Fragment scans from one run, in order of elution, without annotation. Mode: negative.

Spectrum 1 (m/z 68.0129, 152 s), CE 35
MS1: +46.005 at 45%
ProductMz	50.0024	65.9972	68.0129
norm. int.	40	3	100

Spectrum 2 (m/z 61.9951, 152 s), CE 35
ProductMz	60.9919	61.9872	61.9952
norm. int.	1	100	51

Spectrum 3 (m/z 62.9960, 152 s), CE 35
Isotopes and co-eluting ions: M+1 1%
ProductMz	60.9919	62.9961
norm. int.	1	100

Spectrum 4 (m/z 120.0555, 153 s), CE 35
ProductMz	61.9871	63.9207	65.0133	79.0288	120.0555
norm. int.	3	2	2	3	100

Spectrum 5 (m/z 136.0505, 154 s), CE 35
ProductMz	65.9973	80.9640	81.0443	93.0333	106.0350	106.0397	108.0998	118.0403	136.0510
norm. int.	78	59	55	96	50	73	46	57	100

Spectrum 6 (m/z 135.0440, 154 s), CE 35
ProductMz	65.0133	66.0087	91.0541	93.0445	99.9245	107.0492	118.0396	119.0483	127.1445	135.0439
norm. int.	18	15	14	11	21	15	13	11	10	100

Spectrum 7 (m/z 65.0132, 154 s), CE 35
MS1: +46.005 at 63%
ProductMz	64.0055	64.9690	65.0133
norm. int.	2	1	100

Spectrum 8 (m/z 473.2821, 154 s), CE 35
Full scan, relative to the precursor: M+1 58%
ProductMz	83.9555	205.1592	218.1198	305.6960	334.9298	457.2507	473.2825
norm. int.	1	7	1	1	1	3	100

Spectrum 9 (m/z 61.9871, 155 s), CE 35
ProductMz	60.9919	61.9872	61.9952
norm. int.	1	100	48

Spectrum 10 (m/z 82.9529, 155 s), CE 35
ProductMz	66.9580	81.0334	82.9529
norm. int.	6	1	100

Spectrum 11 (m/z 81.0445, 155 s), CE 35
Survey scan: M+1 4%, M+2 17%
ProductMz	64.0180	65.0133	81.0446
norm. int.	5	20	100

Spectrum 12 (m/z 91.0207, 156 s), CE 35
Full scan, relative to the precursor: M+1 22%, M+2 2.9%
ProductMz	50.0024	59.9661	74.9895	75.9609	91.0209
norm. int.	16	18	100	16	50

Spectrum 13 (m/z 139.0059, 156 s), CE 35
ProductMz	96.9589	115.9196	139.0061
norm. int.	100	7	39

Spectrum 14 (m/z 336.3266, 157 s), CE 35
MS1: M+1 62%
ProductMz	51.0635	58.0286	61.0031	71.9840	83.1092	145.0706	223.0490	249.2711	336.3274
norm. int.	2	7	2	3	2	3	5	2	100

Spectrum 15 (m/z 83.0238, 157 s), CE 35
ProductMz	66.9580	81.0333	83.0238
norm. int.	38	11	100

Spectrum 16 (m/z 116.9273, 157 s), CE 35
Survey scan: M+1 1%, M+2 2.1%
ProductMz	99.9245	116.9273
norm. int.	20	100

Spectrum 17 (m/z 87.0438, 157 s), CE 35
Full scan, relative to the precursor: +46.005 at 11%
ProductMz	61.0720	77.8875	87.0439
norm. int.	3	3	100

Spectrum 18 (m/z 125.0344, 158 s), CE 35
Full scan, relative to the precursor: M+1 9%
ProductMz	59.9840	62.0467	65.9838	78.9577	97.0280	112.1190	116.0522	125.0345
norm. int.	4	5	6	8	7	4	6	100

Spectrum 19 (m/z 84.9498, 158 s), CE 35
ProductMz	68.9551	84.9500
norm. int.	4	100

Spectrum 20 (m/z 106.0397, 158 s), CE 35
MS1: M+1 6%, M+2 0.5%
ProductMz	59.9953	64.0180	65.0133	79.0289	106.0398
norm. int.	1	11	14	1	100

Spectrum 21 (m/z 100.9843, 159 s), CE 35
ProductMz	56.9946	58.0285	60.0114	60.9919	66.0802	74.9927	84.9499
norm. int.	100	51	18	46	17	88	32

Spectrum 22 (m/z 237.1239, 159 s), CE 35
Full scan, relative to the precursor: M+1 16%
ProductMz	60.9655	110.1486	136.0709	150.1277	156.9069	157.8332	157.8899	193.1339	195.0662	196.0625	196.9002	210.0777	226.8876	237.1242
norm. int.	1	1	1	1	1	1	1	7	1	1	1	2	1	100

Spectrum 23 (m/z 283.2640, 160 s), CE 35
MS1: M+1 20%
ProductMz	217.2727	283.2641
norm. int.	1	100

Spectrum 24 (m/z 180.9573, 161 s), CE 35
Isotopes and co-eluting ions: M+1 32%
ProductMz	74.9925	83.0491	119.0855	140.9645	158.9751
norm. int.	100	8	6	39	14

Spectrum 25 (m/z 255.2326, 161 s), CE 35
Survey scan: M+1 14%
ProductMz	167.0318	255.2328
norm. int.	2	100

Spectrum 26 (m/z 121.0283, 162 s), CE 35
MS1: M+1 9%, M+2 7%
ProductMz	65.9973	68.8893	71.9925	93.0332	121.0283
norm. int.	12	3	2	12	100

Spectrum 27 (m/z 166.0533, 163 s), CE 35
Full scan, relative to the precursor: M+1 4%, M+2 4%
ProductMz	79.9561	80.9639	166.0534
norm. int.	48	4	100

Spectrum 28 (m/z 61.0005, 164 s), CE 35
ProductMz	60.9919
norm. int.	100

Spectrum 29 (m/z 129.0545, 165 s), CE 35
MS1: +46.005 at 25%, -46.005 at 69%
ProductMz	66.0752	68.9966	87.9448	120.8964	129.0549
norm. int.	72	80	81	75	100

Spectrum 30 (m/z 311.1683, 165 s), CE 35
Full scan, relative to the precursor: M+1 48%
ProductMz	56.9945	68.9121	72.0414	82.9529	94.9791	166.0532	169.2165	183.0115	184.0193	188.9387	204.9126	206.9493	299.1348	311.1687
norm. int.	3	1	1	2	1	5	1	14	3	11	7	6	1	100

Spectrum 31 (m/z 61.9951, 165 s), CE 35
ProductMz	60.9919	61.9872	61.9952
norm. int.	1	100	44

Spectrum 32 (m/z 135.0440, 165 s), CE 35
ProductMz	60.9290	65.0133	66.0337	73.0699	79.9560	92.0244	93.0442	99.9243	135.0438
norm. int.	24	38	24	25	33	39	28	30	100

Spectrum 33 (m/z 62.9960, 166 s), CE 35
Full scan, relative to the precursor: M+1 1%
ProductMz	60.9919	62.9961
norm. int.	1	100

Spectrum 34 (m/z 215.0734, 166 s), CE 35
ProductMz	65.9570	66.9649	92.0493	93.0527	138.0387	139.0420	142.9964	143.9998	144.0080	147.0999	149.1155	158.0074	159.0107	215.0737
norm. int.	12	22	3	3	3	2	3	5	4	8	12	2	2	100

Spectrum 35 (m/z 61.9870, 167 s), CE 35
ProductMz	60.9919	61.9872	61.9952
norm. int.	1	100	42

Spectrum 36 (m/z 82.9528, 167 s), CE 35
ProductMz	66.9580	81.0334	82.9529
norm. int.	5	1	100

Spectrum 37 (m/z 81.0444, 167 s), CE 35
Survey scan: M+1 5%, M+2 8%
ProductMz	64.0180	65.0133	81.0445
norm. int.	5	19	100

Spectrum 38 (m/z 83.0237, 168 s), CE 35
ProductMz	66.9580	81.0333	83.0238
norm. int.	46	12	100

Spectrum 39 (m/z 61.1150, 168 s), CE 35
ProductMz	60.9918
norm. int.	100

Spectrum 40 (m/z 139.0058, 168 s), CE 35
ProductMz	96.9589	115.9195	139.0060
norm. int.	100	12	37

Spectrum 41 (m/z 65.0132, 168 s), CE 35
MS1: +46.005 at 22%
ProductMz	64.0054	64.9690	65.0133
norm. int.	2	1	100

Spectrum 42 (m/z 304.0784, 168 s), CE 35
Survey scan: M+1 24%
ProductMz	60.9571	61.9871	198.2066
norm. int.	10	100	10

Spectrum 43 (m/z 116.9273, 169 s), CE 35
ProductMz	99.9245	116.9273
norm. int.	20	100

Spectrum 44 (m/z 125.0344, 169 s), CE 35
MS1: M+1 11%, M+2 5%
ProductMz	96.9589	125.0345
norm. int.	100	30

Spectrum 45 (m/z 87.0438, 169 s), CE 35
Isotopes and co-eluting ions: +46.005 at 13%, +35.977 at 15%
ProductMz	72.0075	72.0531	72.0555	87.0439
norm. int.	5	4	4	100

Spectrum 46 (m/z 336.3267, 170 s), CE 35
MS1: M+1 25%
ProductMz	58.0285	72.0725	80.0070	81.8847	124.9902	226.9023	336.3271
norm. int.	3	2	2	2	5	3	100

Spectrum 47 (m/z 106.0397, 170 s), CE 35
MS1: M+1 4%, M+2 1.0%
ProductMz	59.9952	64.0180	65.0133	79.0289	106.0398
norm. int.	2	10	15	1	100

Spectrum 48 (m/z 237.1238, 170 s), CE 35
ProductMz	65.9851	150.1277	193.1338	196.9007	224.2106	224.2221	231.2162	237.1241
norm. int.	1	1	7	1	1	1	1	100

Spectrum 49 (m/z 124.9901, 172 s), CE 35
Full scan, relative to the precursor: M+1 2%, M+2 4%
ProductMz	96.9589	124.9903
norm. int.	100	46

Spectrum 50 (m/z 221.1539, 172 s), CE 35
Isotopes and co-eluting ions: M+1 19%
ProductMz	56.9945	71.0491	86.9561	96.8860	121.0284	127.0754	148.9943	164.0832	207.1394	221.1542
norm. int.	1	1	1	1	1	1	1	1	1	100

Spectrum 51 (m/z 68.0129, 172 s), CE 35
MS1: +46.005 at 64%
ProductMz	50.0024	65.9973	68.0129
norm. int.	36	3	100

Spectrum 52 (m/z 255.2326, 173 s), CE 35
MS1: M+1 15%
ProductMz	167.0316	255.2328
norm. int.	2	100

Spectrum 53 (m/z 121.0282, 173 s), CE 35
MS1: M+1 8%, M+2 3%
ProductMz	65.9973	93.0333	108.0209	121.0284
norm. int.	11	11	2	100

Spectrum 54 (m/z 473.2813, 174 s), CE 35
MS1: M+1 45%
ProductMz	79.0170	79.0667	85.0422	130.0957	196.2307	205.1595	207.0171	231.8386	271.2300	302.0150	336.2118	378.8253	457.2524	473.2826
norm. int.	1	1	1	1	1	7	1	1	1	1	1	1	3	100

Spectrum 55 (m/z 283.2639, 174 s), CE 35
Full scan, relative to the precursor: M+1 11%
ProductMz	283.2641
norm. int.	100

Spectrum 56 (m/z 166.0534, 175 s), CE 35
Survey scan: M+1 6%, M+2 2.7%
ProductMz	79.9561	80.9639	166.0534
norm. int.	47	4	100

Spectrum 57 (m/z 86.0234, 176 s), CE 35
ProductMz	55.9593	69.0492	71.9959	86.0235
norm. int.	9	14	11	100

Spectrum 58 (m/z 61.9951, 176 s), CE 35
ProductMz	60.9919	61.9871	61.9952
norm. int.	1	100	40

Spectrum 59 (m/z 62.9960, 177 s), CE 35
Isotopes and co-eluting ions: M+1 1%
ProductMz	62.9961
norm. int.	100

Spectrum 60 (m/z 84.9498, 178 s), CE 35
ProductMz	68.9550	84.9499
norm. int.	5	100

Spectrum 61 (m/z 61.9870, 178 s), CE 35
ProductMz	60.9919	61.9872	61.9952
norm. int.	1	100	42

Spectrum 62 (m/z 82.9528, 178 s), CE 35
ProductMz	66.9580	81.0333	82.9529
norm. int.	6	1	100

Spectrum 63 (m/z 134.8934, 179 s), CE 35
ProductMz	66.0675	77.9887	78.9132	79.9561	94.9966	99.9245	107.0490	134.8935
norm. int.	2	3	3	5	3	3	3	100

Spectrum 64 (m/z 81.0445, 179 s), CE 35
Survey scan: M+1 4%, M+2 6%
ProductMz	64.0180	65.0133	81.0446
norm. int.	5	18	100

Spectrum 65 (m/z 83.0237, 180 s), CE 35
ProductMz	66.9580	81.0334	83.0238
norm. int.	44	10	100

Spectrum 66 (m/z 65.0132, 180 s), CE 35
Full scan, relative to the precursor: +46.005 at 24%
ProductMz	64.0055	64.9691	65.0133
norm. int.	2	1	100

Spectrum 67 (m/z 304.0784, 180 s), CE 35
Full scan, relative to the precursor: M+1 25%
ProductMz	51.0380	61.9871	69.0975	222.0964
norm. int.	9	100	9	23

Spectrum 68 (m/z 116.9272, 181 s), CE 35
ProductMz	99.9246	116.9274
norm. int.	20	100

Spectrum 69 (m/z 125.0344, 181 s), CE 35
ProductMz	96.9588	125.0345
norm. int.	100	10

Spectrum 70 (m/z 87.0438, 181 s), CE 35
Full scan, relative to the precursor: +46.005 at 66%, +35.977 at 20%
ProductMz	58.9849	73.9503	87.0439
norm. int.	4	4	100

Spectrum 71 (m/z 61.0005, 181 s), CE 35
ProductMz	60.9919
norm. int.	100

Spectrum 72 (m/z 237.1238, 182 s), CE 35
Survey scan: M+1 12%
ProductMz	128.8972	150.1279	157.1513	193.1340	237.1241
norm. int.	1	1	1	6	100

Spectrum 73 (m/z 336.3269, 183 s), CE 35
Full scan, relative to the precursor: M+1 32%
ProductMz	58.0285	69.0006	96.9588	124.9902	158.8329	165.1102	224.2166	224.2272	246.1822	336.3271
norm. int.	5	2	2	9	2	2	2	3	2	100

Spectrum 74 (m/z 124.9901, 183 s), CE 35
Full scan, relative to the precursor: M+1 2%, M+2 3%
ProductMz	96.9588	124.9902
norm. int.	100	44

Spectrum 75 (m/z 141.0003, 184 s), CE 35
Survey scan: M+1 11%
ProductMz	59.0126	63.9612	74.9926	141.0008
norm. int.	9	29	100	24

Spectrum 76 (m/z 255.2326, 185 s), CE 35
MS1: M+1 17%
ProductMz	167.0316	255.2328
norm. int.	1	100

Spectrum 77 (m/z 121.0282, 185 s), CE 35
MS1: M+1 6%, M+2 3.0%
ProductMz	58.8950	65.9974	77.9237	79.9562	93.0333	94.9916	121.0283
norm. int.	2	10	2	3	14	2	100

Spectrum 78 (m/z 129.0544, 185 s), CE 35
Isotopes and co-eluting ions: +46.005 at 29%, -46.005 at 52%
ProductMz	50.0095	53.0019	85.0646	111.0439	120.0383	129.0546
norm. int.	28	33	98	51	31	100

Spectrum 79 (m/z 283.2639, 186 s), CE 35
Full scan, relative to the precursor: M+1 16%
ProductMz	283.2640
norm. int.	100

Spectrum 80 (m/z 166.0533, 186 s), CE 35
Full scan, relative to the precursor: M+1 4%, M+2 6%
ProductMz	79.9561	80.9639	166.0534
norm. int.	47	3	100

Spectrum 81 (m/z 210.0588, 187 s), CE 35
ProductMz	61.9871	63.9612	64.9690	92.0493	96.9588	122.0316	124.9903	141.0005	156.0115	183.0669	210.0589
norm. int.	3	11	15	10	5	5	29	68	58	5	100

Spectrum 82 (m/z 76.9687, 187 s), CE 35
ProductMz	59.9661	59.9840	76.9688
norm. int.	3	5	100

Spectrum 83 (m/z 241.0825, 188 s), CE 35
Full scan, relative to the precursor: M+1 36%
ProductMz	60.9966	69.0328	90.9323	134.9147	146.1195	156.8584	197.1289	223.1806	239.1085	241.0831
norm. int.	32	31	55	30	30	31	61	33	34	100

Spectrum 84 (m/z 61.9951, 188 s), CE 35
ProductMz	60.9919	61.9871	61.9952
norm. int.	1	100	39

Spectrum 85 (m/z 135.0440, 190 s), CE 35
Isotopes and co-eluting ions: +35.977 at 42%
ProductMz	65.0132	92.0243	107.0489	135.0436
norm. int.	29	43	29	100

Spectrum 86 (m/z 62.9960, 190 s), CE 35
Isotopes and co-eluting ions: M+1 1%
ProductMz	60.9919	62.9961
norm. int.	1	100

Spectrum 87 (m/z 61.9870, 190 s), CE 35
ProductMz	60.9919	61.9871	61.9952
norm. int.	1	100	41

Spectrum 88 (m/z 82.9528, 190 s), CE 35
ProductMz	66.9580	81.0334	82.9529
norm. int.	6	1	100

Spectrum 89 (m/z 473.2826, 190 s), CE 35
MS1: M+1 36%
ProductMz	69.0383	153.1978	205.1592	221.7412	441.2455	457.2516	473.2827
norm. int.	1	1	7	1	1	5	100

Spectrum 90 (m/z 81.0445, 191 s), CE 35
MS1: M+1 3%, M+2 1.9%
ProductMz	64.0180	65.0133	81.0445
norm. int.	6	18	100

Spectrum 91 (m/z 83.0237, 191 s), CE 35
ProductMz	66.9580	81.0334	83.0238
norm. int.	35	5	100

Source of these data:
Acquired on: Q Exactive
Setting: Puget Sound seawater, 8 m depth, summer
Latitude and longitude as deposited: 48.15 N, 123.01 W
Material: marine particulate matter on filter
Method: HILIC negative mode DDA
Treatment: 13C7,15N-labelled homarine
Time: 48 hours
Dose: 90 nM
Study: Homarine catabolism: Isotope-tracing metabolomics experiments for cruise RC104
